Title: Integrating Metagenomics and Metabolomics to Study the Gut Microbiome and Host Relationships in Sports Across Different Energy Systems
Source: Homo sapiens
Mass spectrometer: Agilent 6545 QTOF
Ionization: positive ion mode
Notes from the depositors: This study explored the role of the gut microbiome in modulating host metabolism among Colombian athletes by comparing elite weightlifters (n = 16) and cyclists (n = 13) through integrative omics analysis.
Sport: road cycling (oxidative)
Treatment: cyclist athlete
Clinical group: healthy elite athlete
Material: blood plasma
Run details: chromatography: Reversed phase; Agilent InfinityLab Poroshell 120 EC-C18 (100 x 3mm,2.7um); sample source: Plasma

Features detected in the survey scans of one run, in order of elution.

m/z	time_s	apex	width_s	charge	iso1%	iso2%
282.280	805	3.7e3	7	-	-	-
376.319	805	3.5e3	4	-	-	-
468.442	806	8.6e3	5	1	37	-
513.419	806	1.4e3	11	-	-	-
767.610	806	1.3e3	8	-	-	-
776.571	807	2.9e3	5	-	-	-
538.388	808	1.9e3	8	-	-	-
59.050	808	1.6e3	21	-	-	-
862.574	808	1.5e3	5	-	-	-
149.035	808	1.3e3	16	-	-	-
239.149	808	1.3e3	15	-	-	-
787.657	809	3.0e3	6	-	-	-
261.222	809	2.7e3	5	-	-	-
219.175	810	3.3e3	4	-	-	-
97.065	810	2.3e3	11	-	-	-
736.523	810	2.1e3	10	-	-	-
503.334	810	2.1e3	14	-	-	-
177.127	810	1.9e3	6	-	-	-
429.318	810	1.3e3	18	-	-	-
572.370	811	4.4e3	4	-	-	-
157.122	811	3.3e3	5	-	-	-
149.096	811	2.8e3	5	-	-	-
195.123	811	2.5e3	7	-	-	-
55.054	811	2.1e3	5	-	-	-
245.175	811	1.9e3	4	-	-	-
102.955	811	1.7e3	54	-	-	-
203.127	811	1.7e3	5	-	-	-
754.573	811	1.6e3	17	-	-	-
818.556	811	1.3e3	8	-	-	-
688.522	812	4.3e3	6	1	55	-
97.102	812	3.3e3	6	-	-	-
583.325	812	3.2e3	7	1	34	-
167.107	812	2.8e3	4	-	-	-
746.569	812	1.8e3	49	-	-	-
93.070	812	1.5e3	7	-	-	-
468.345	813	2.5e3	7	-	-	-
338.363	813	1.6e3	7	-	-	-
228.232	814	4.1e3	5	-	-	-
282.279	814	3.5e3	5	-	-	-
428.338	814	1.5e3	16	-	-	-
